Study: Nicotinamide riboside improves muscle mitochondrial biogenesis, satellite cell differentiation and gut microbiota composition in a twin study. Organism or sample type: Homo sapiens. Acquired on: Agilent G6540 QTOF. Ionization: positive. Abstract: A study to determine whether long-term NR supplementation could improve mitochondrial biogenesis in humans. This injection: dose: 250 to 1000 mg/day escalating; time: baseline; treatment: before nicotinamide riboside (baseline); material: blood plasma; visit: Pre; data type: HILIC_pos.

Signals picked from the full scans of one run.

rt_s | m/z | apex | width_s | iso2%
285 | 575.411 | 5.9e2 | 4 | -
285 | 1383.233 | 5.8e2 | 9 | -
285 | 55.075 | 4.1e2 | 6 | -
286 | 54.924 | 4.6e2 | 6 | -
287 | 1212.765 | 1.3e3 | 9 | -
287 | 940.816 | 1.2e3 | 9 | -
287 | 804.841 | 7.5e2 | 9 | -
287 | 1145.272 | 6.9e2 | 4 | -
287 | 1519.207 | 6.4e2 | 8 | -
287 | 457.345 | 6.0e2 | 6 | -
287 | 1043.293 | 5.6e2 | 6 | -
287 | 1553.199 | 5.4e2 | 8 | -
287 | 1077.795 | 4.5e2 | 5 | -
287 | 1586.694 | 1.9e3 | 9 | -
287 | 1280.750 | 1.4e3 | 9 | -
287 | 1008.803 | 1.2e3 | 10 | -
287 | 65.019 | 1.1e3 | 9 | -
287 | 872.830 | 1.1e3 | 9 | -
287 | 1348.739 | 9.6e2 | 9 | -
287 | 1315.242 | 6.0e2 | 8 | -
287 | 1451.223 | 5.3e2 | 9 | -
287 | 1417.247 | 4.7e2 | 7 | -
287 | 1044.801 | 4.5e2 | 7 | -
287 | 839.332 | 3.8e2 | 5 | -
288 | 140.068 | 1.7e3 | 10 | -
288 | 217.105 | 1.4e3 | 7 | -
288 | 1484.711 | 9.1e2 | 8 | -
288 | 1349.240 | 6.4e2 | 9 | -
288 | 1587.191 | 6.3e2 | 7 | -
288 | 1213.264 | 5.9e2 | 10 | -
288 | 1485.215 | 5.8e2 | 6 | -
288 | 1009.305 | 5.5e2 | 8 | -
288 | 568.890 | 4.0e2 | 10 | -
288 | 1179.274 | 6.1e2 | 9 | -
288 | 143.116 | 5.5e2 | 7 | -
288 | 772.852 | 4.7e2 | 11 | -
288 | 430.163 | 4.4e2 | 3 | -
289 | 1076.791 | 1.4e3 | 10 | -
289 | 839.838 | 1.1e3 | 9 | -
289 | 1247.256 | 5.6e2 | 11 | -
289 | 976.818 | 5.1e2 | 4 | -
289 | 199.127 | 4.4e2 | 5 | -
290 | 310.310 | 8.2e2 | 6 | -
290 | 450.319 | 6.0e2 | 4 | -
290 | 142.098 | 5.7e2 | 18 | -
290 | 1356.744 | 4.8e2 | 4 | -
290 | 1288.744 | 4.0e2 | 6 | -
290 | 1032.772 | 6.8e2 | 9 | -
290 | 948.812 | 5.3e2 | 5 | -
290 | 1152.779 | 5.3e2 | 4 | -
290 | 907.832 | 5.2e2 | 5 | -
290 | 1424.725 | 4.6e2 | 4 | -
290 | 251.180 | 4.3e2 | 7 | -
290 | 114.055 | 4.0e2 | 3 | -
290 | 162.129 | 4.0e2 | 6 | -
290 | 145.985 | 4.0e2 | 5 | -
290 | 880.830 | 3.8e2 | 8 | -
291 | 608.877 | 1.2e3 | 10 | -
291 | 138.056 | 8.9e2 | 3 | -
291 | 250.178 | 7.6e2 | 14 | -
291 | 559.517 | 7.4e2 | 7 | -
291 | 1304.724 | 6.8e2 | 4 | -
291 | 1236.735 | 5.5e2 | 8 | -
291 | 1016.803 | 5.5e2 | 9 | -
291 | 1492.720 | 5.3e2 | 3 | -
291 | 1084.788 | 5.2e2 | 5 | -
291 | 266.223 | 4.6e2 | 13 | -
291 | 1220.757 | 4.6e2 | 9 | -
291 | 1003.794 | 4.6e2 | 4 | -
291 | 210.159 | 4.5e2 | 7 | -
291 | 173.078 | 1.8e3 | 8 | -
291 | 255.098 | 1.2e3 | 4 | -
291 | 760.820 | 1.0e3 | 12 | -
291 | 964.785 | 9.4e2 | 7 | -
291 | 1100.761 | 6.8e2 | 4 | -
291 | 1168.750 | 6.2e2 | 7 | -
291 | 744.852 | 5.0e2 | 4 | -
291 | 830.807 | 4.7e2 | 7 | -
291 | 1372.709 | 4.6e2 | 5 | -
291 | 259.152 | 4.4e2 | 9 | -
291 | 1440.693 | 4.2e2 | 5 | -
291 | 115.087 | 4.2e2 | 12 | -
291 | 1034.771 | 4.0e2 | 4 | -
292 | 540.889 | 9.1e2 | 12 | -
292 | 126.103 | 5.3e2 | 4 | -
292 | 898.790 | 5.2e2 | 6 | -
292 | 762.821 | 4.0e2 | 4 | -
293 | 527.435 | 8.3e2 | 21 | -
293 | 194.022 | 1.7e3 | 3 | -
293 | 329.997 | 1.5e3 | 3 | -
293 | 941.881 | 9.4e2 | 2 | -
293 | 424.362 | 9.4e2 | 10 | -
293 | 406.330 | 8.6e2 | 10 | -
293 | 737.920 | 7.4e2 | 2 | -
293 | 873.894 | 6.2e2 | 2 | -
293 | 168.121 | 5.7e2 | 13 | -
293 | 1009.871 | 5.2e2 | 3 | -
293 | 308.292 | 4.8e2 | 5 | -
293 | 204.124 | 3.8e2 | 7 | -
294 | 133.032 | 1.5e3 | 3 | -
294 | 533.959 | 1.1e3 | 3 | -
294 | 601.945 | 1.1e3 | 2 | -
294 | 182.079 | 1.1e3 | 4 | -
294 | 465.972 | 9.8e2 | 2 | -
294 | 350.328 | 8.7e2 | 7 | -
294 | 483.409 | 8.7e2 | 23 | -
294 | 669.933 | 8.5e2 | 2 | -
294 | 805.909 | 6.9e2 | 3 | -
294 | 377.326 | 5.4e2 | 16 | -
294 | 663.453 | 5.0e2 | 10 | -
294 | 157.134 | 4.0e2 | 9 | -
294 | 215.138 | 3.8e2 | 6 | -
295 | 222.114 | 7.2e2 | 9 | -
295 | 676.859 | 3.9e2 | 4 | -
295 | 472.901 | 3.8e2 | 12 | -
295 | 144.102 | 1.8e3 | 4 | -
295 | 350.325 | 1.2e3 | 9 | -
295 | 391.341 | 5.0e2 | 20 | -
295 | 195.186 | 4.7e2 | 12 | -
295 | 407.334 | 4.0e2 | 3 | -
296 | 556.860 | 1.2e3 | 11 | -
296 | 105.954 | 1.0e3 | 8 | -
296 | 828.809 | 9.5e2 | 10 | -
296 | 624.846 | 8.8e2 | 13 | -
296 | 896.797 | 8.7e2 | 12 | -
296 | 600.470 | 7.5e2 | 14 | -
296 | 558.854 | 4.6e2 | 9 | -
296 | 659.513 | 4.0e2 | 7 | -
296 | 537.537 | 3.9e2 | 4 | -
296 | 125.032 | 6.5e2 | 19 | -
296 | 363.310 | 4.5e2 | 12 | -
297 | 488.873 | 1.1e3 | 10 | -
297 | 352.897 | 9.3e2 | 10 | -
297 | 692.835 | 8.6e2 | 11 | -
297 | 109.076 | 6.7e2 | 6 | -
297 | 384.347 | 4.7e2 | 7 | -
297 | 886.763 | 3.9e2 | 6 | -
298 | 103.955 | 1.9e3 | 14 | -
298 | 420.885 | 1.3e3 | 7 | -
298 | 557.446 | 5.1e2 | 24 | -
298 | 422.880 | 4.6e2 | 7 | -
298 | 122.056 | 4.2e2 | 7 | -
298 | 546.834 | 4.0e2 | 4 | -
298 | 143.118 | 9.5e2 | 8 | -
298 | 212.145 | 7.4e2 | 19 | -
298 | 59.060 | 5.3e2 | 7 | -
298 | 333.300 | 4.9e2 | 14 | -
298 | 818.777 | 4.5e2 | 4 | -
299 | 216.923 | 1.8e3 | 11 | -
299 | 468.389 | 1.4e3 | 46 | -
299 | 413.267 | 1.3e3 | 15 | -
299 | 284.911 | 8.9e2 | 6 | -
299 | 218.920 | 8.1e2 | 10 | -
299 | 204.140 | 7.7e2 | 4 | -
299 | 707.494 | 5.3e2 | 6 | -
299 | 312.325 | 4.8e2 | 19 | -
299 | 407.331 | 4.7e2 | 5 | -
299 | 685.435 | 4.3e2 | 15 | -
299 | 175.107 | 3.8e2 | 6 | -
300 | 132.102 | 1.8e3 | 17 | -
300 | 203.063 | 5.7e2 | 7 | -
300 | 410.855 | 3.9e2 | 5 | -
301 | 284.295 | 1.3e3 | 19 | -
301 | 239.149 | 7.4e2 | 8 | -
301 | 322.286 | 6.0e2 | 29 | -
301 | 414.270 | 4.8e2 | 17 | -
301 | 380.337 | 1.0e3 | 20 | -
301 | 484.950 | 7.4e2 | 2 | -
302 | 513.418 | 6.4e2 | 11 | -
302 | 308.292 | 5.0e2 | 5 | -
302 | 628.499 | 3.9e2 | 16 | -
302 | 280.987 | 2.2e3 | 5 | -
302 | 526.431 | 1.8e3 | 95 | -
302 | 348.975 | 1.0e3 | 6 | -
302 | 215.139 | 8.8e2 | 3 | -
302 | 212.148 | 8.4e2 | 8 | -
302 | 222.111 | 6.8e2 | 7 | -
302 | 409.372 | 6.6e2 | 18 | -
302 | 661.006 | 5.1e2 | 3 | -
303 | 571.038 | 2.3e3 | 2 | -
303 | 259.005 | 2.0e3 | 4 | -
303 | 396.039 | 1.3e3 | 2 | -
303 | 382.380 | 1.2e3 | 10 | -
303 | 104.071 | 1.0e3 | 6 | -
303 | 234.982 | 9.4e2 | 4 | -
303 | 973.041 | 9.2e2 | 2 | -
303 | 1163.053 | 7.8e2 | 2 | -
303 | 251.183 | 6.2e2 | 24 | -
303 | 234.222 | 4.0e2 | 7 | -
304 | 496.420 | 1.4e3 | 24 | -
304 | 326.993 | 8.6e2 | 4 | -
304 | 169.036 | 8.2e2 | 2 | -
304 | 237.170 | 7.7e2 | 6 | -
304 | 470.997 | 7.2e2 | 3 | -
304 | 196.125 | 3.8e2 | 11 | -
304 | 309.227 | 5.1e2 | 14 | -
304 | 316.320 | 4.8e2 | 9 | -
305 | 270.958 | 1.2e3 | 6 | -
305 | 158.068 | 1.0e3 | 5 | -
305 | 435.322 | 6.0e2 | 14 | -
